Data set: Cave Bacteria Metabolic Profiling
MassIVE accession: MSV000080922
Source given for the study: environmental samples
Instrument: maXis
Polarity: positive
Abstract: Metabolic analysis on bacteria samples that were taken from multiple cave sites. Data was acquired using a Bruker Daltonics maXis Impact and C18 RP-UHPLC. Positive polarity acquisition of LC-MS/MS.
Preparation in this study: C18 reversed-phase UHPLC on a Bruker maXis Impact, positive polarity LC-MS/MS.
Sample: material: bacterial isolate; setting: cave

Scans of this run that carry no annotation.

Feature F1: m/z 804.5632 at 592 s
(108.0872 27) / (117.0917 100) / (175.1338 41) / (186.1228 41) / (233.1743 35) / (313.1994 32) / (331.2098 41) / (389.2519 34) / (447.2883 65) / (505.3313 61) / (506.3405 29) / (563.3772 61) / (603.4095 31) / (621.4126 31) / (679.4618 33) / (737.4915 25) / (738.5046 36) / (795.5456 29)

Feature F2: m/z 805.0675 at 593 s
(115.0752 44) / (117.0902 47) / (137.1047 38) / (157.1202 46) / (175.1326 59) / (186.1204 35) / (233.1707 34) / (313.1944 34) / (331.2068 34) / (389.2479 100) / (447.2936 80) / (505.3311 63) / (563.3745 36) / (565.3840 39) / (621.4150 64) / (679.4590 35) / (737.4982 33) / (795.5422 36)

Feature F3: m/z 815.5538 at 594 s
(115.0783 5) / (146.9141 4) / (156.0978 4) / (157.1190 5) / (175.1291 7) / (186.1202 5) / (264.1828 4) / (313.1987 4) / (321.2409 4) / (371.2373 7) / (389.2509 9) / (447.2904 6) / (505.3342 7) / (561.3501 3) / (563.3640 8) / (679.4547 5) / (738.5010 4) / (815.5574 100)

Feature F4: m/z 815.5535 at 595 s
(115.0740 7) / (117.0889 8) / (117.1305 5) / (175.2109 4) / (313.1949 4) / (389.2536 5) / (443.1546 5) / (447.2928 12) / (505.3336 9) / (506.3409 5) / (563.3680 6) / (564.3773 4) / (621.4232 10) / (680.4670 6) / (737.4986 7) / (738.5010 6) / (795.5529 9) / (815.5563 100)

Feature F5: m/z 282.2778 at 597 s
(82.0331 50) / (93.0825 68) / (95.0858 55) / (107.0863 100) / (109.1033 55) / (133.1013 70) / (135.0854 57) / (145.0600 50) / (149.0242 94) / (151.1190 53) / (173.1306 64) / (181.1018 54) / (183.1144 71) / (189.1270 49) / (201.1298 58) / (209.1360 53) / (227.1500 48) / (241.1575 48)

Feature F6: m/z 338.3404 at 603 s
(93.0757 10) / (95.0885 14) / (97.0641 12) / (97.1013 23) / (98.0654 10) / (109.0928 11) / (109.1220 11) / (111.1206 11) / (125.0906 11) / (125.1329 16) / (135.1173 11) / (139.1093 20) / (149.1269 11) / (205.1546 11) / (284.2935 18) / (295.1620 10) / (296.3414 12) / (338.3420 100)

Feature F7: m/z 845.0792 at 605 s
(117.0896 10) / (157.1022 6) / (157.1333 6) / (175.1307 6) / (233.1740 9) / (371.2368 5) / (389.2466 17) / (448.2981 7) / (505.3453 5) / (506.3189 6) / (563.3707 7) / (564.3813 5) / (621.4156 6) / (622.4265 5) / (679.4455 5) / (795.5424 10) / (843.5538 7) / (845.0784 100)

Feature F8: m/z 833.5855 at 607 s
(115.0746 40) / (117.0922 52) / (157.1231 31) / (175.1327 100) / (215.1449 32) / (233.1749 53) / (313.1979 26) / (331.2061 42) / (389.2491 69) / (447.2904 78) / (505.3311 64) / (506.3368 44) / (563.3752 31) / (619.3968 41) / (621.4184 43) / (622.4160 26) / (679.4575 43) / (737.4972 26)

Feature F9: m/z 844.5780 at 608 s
(117.0909 6) / (175.1309 4) / (206.1425 5) / (215.1462 4) / (302.2096 4) / (331.2064 6) / (389.2475 6) / (390.2495 4) / (447.2880 10) / (505.3347 4) / (563.3734 6) / (621.4128 5) / (622.4225 4) / (679.4632 6) / (737.4995 4) / (739.5103 4) / (795.5433 5) / (844.5753 100)

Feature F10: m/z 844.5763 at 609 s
(97.0642 5) / (115.0747 3) / (117.0918 4) / (157.1247 10) / (176.1406 5) / (215.1433 8) / (233.1723 6) / (313.1993 4) / (447.2899 5) / (448.2927 4) / (505.3330 8) / (563.3720 7) / (621.4180 9) / (679.4510 7) / (737.4977 5) / (795.5473 4) / (796.5496 6) / (844.5766 100)

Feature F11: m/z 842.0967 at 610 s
(101.0963 34) / (117.0905 90) / (175.1351 45) / (186.1239 60) / (313.1959 36) / (329.0077 33) / (341.0243 33) / (389.2497 94) / (447.2930 96) / (504.3218 36) / (505.3339 100) / (621.4156 50) / (679.4557 61) / (680.4534 45) / (681.4551 38) / (737.4903 51) / (795.5558 33) / (835.3502 34)

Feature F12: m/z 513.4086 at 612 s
(90.9725 9) / (121.0619 8) / (149.0226 8) / (161.8697 7) / (168.9196 7) / (256.2671 13) / (262.8407 8) / (265.1207 7) / (269.1557 7) / (283.2655 14) / (290.8276 12) / (318.7861 9) / (351.2440 7) / (352.7560 8) / (416.7242 7) / (433.3779 7) / (469.3261 10) / (513.4103 100)

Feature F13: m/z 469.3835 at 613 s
(130.0703 5) / (143.1012 6) / (177.0814 5) / (208.8812 5) / (213.0066 5) / (218.1081 5) / (239.1870 6) / (275.2423 5) / (287.1747 5) / (336.3967 5) / (341.1895 5) / (351.0854 6) / (396.0573 5) / (409.4081 7) / (426.3596 5) / (466.5356 8) / (467.5335 9) / (469.3838 100)

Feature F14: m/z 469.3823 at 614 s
(97.1033 8) / (133.0867 5) / (135.1193 6) / (159.0070 6) / (174.1365 5) / (179.1879 7) / (180.9964 7) / (191.0069 5) / (191.1443 5) / (205.0892 6) / (230.2433 5) / (240.2025 6) / (301.2584 6) / (306.9186 5) / (311.2905 6) / (437.2181 6) / (466.5321 8) / (469.3841 100)

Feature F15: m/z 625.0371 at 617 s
(477.9865 5) / (540.0035 13) / (558.0146 5) / (622.0278 100) / (623.0301 34)

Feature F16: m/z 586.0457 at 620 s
(124.9685 8) / (249.9041 8) / (265.9759 8) / (274.9225 8) / (289.9537 8) / (393.9718 11) / (413.9736 13) / (415.4025 8) / (455.9771 11) / (467.3172 9) / (475.9825 19) / (507.3842 8) / (557.4225 9) / (558.0125 100) / (559.0267 10) / (560.0302 11) / (583.2734 8) / (586.0479 27)

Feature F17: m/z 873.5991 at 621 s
(87.0459 5) / (117.0885 10) / (157.0988 5) / (157.1206 8) / (175.1329 8) / (186.1232 6) / (331.2177 6) / (389.2488 8) / (447.2897 7) / (448.2945 4) / (505.3304 4) / (506.3322 9) / (563.3748 6) / (621.4144 12) / (679.4595 5) / (737.4891 6) / (795.5357 5) / (873.5966 100)

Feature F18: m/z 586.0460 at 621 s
(101.0443 12) / (125.9934 12) / (166.1104 13) / (287.9388 10) / (357.0699 11) / (373.9608 13) / (380.7412 11) / (389.2390 17) / (390.2540 12) / (393.9661 13) / (408.7649 13) / (447.2890 12) / (475.9901 14) / (525.3546 12) / (558.0133 100) / (558.0790 17) / (559.0196 17) / (586.0450 24)

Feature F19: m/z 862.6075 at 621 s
(117.0904 84) / (157.1219 39) / (175.1323 80) / (233.1745 63) / (313.1986 33) / (389.2492 64) / (447.2918 100) / (448.2860 39) / (505.3313 65) / (563.3734 77) / (621.4161 60) / (622.4155 33) / (677.4318 35) / (679.4556 52) / (737.4954 62) / (738.4950 35) / (795.5392 36) / (853.5754 35)

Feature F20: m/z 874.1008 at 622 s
(117.0900 5) / (175.1342 7) / (186.1225 4) / (215.1461 4) / (233.1754 5) / (331.2126 5) / (389.2502 7) / (447.2937 6) / (505.3299 9) / (563.3740 9) / (619.3882 4) / (679.4523 8) / (737.5101 5) / (795.5338 7) / (796.5375 5) / (872.5715 6) / (872.5836 5) / (874.0992 100)

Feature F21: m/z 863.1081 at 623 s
(99.0808 31) / (115.0744 40) / (117.0911 65) / (157.1222 54) / (175.1322 60) / (176.1346 29) / (186.1248 33) / (197.1125 30) / (233.1762 45) / (389.2508 100) / (447.2897 88) / (505.3298 68) / (563.3730 85) / (621.4164 36) / (679.4565 51) / (793.5221 29) / (795.5399 35) / (853.5836 41)

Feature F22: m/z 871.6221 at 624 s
(115.0761 39) / (117.0926 68) / (157.1202 39) / (175.1292 93) / (186.1226 44) / (233.1716 48) / (331.2170 33) / (389.2449 38) / (447.2906 91) / (505.3341 83) / (563.3702 100) / (564.3748 44) / (621.4073 79) / (679.4587 62) / (737.5035 47) / (738.5071 50) / (795.5370 33) / (853.5829 49)

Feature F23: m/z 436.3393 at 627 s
(93.9600 11) / (97.0642 11) / (131.0879 9) / (149.0225 20) / (203.1412 10) / (210.1905 9) / (225.2311 10) / (227.1773 10) / (249.0345 8) / (325.2223 9) / (351.2234 9) / (363.3134 9) / (364.2154 9) / (364.2596 100) / (365.2621 53) / (366.2619 11) / (379.2533 10) / (390.1852 9)

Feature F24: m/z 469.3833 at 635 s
(145.0603 6) / (151.0143 6) / (164.0394 6) / (185.0654 6) / (187.0011 6) / (189.0016 6) / (215.0892 6) / (243.1756 7) / (286.1588 6) / (287.1730 8) / (303.0832 9) / (336.2368 6) / (339.1756 6) / (378.1011 6) / (449.3341 6) / (466.5264 9) / (467.4036 7) / (469.3839 100)

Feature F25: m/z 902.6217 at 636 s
(99.0836 9) / (117.0930 12) / (157.1037 10) / (157.1231 11) / (175.1320 18) / (186.1224 9) / (331.2068 7) / (389.2491 17) / (447.2905 18) / (506.3360 11) / (563.3800 13) / (564.3738 9) / (621.4070 16) / (679.4677 7) / (680.4513 12) / (795.5358 11) / (853.5798 14) / (902.6199 100)

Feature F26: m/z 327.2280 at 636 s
(86.0990 9) / (126.9638 12) / (131.0857 8) / (173.0996 9) / (187.0717 8) / (212.8767 8) / (215.8878 10) / (216.8886 8) / (217.8929 8) / (228.8987 9) / (230.8689 11) / (233.8981 9) / (235.8955 25) / (251.9117 12) / (256.2626 9) / (281.1805 10) / (325.2076 9) / (327.2294 100)

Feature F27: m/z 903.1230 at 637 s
(99.0820 9) / (117.0905 8) / (175.1322 7) / (186.1251 4) / (215.1445 5) / (331.2117 4) / (390.2407 4) / (447.2912 9) / (505.3363 5) / (563.3706 6) / (621.4149 5) / (679.4604 10) / (737.4984 7) / (795.5340 7) / (796.5643 4) / (853.5854 4) / (901.6178 8) / (903.1201 100)

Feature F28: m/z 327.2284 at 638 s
(113.0586 7) / (115.9642 10) / (116.9716 10) / (126.9682 9) / (204.8846 8) / (205.8816 7) / (215.8885 9) / (217.8817 15) / (220.8691 8) / (230.8649 11) / (230.8872 8) / (233.8972 16) / (239.0981 7) / (243.8801 8) / (247.9130 7) / (310.1591 7) / (325.2116 15) / (327.2287 100)

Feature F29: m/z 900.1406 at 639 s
(99.0815 41) / (117.0903 65) / (157.1023 49) / (157.1222 42) / (175.1302 78) / (186.1252 37) / (215.1428 60) / (233.1738 52) / (313.1995 44) / (389.2496 50) / (447.2881 52) / (505.3315 100) / (563.3751 84) / (621.4130 77) / (679.4527 60) / (737.4969 59) / (738.4988 39) / (795.5473 56)

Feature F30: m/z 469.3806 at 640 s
(111.1184 7) / (117.9548 7) / (160.8320 6) / (170.9929 10) / (201.0263 6) / (233.0785 7) / (259.0649 7) / (271.0999 7) / (272.7421 8) / (284.8187 7) / (287.1744 8) / (327.1863 6) / (357.3709 6) / (409.1593 6) / (413.3434 6) / (466.5333 9) / (467.3720 8) / (469.3848 100)
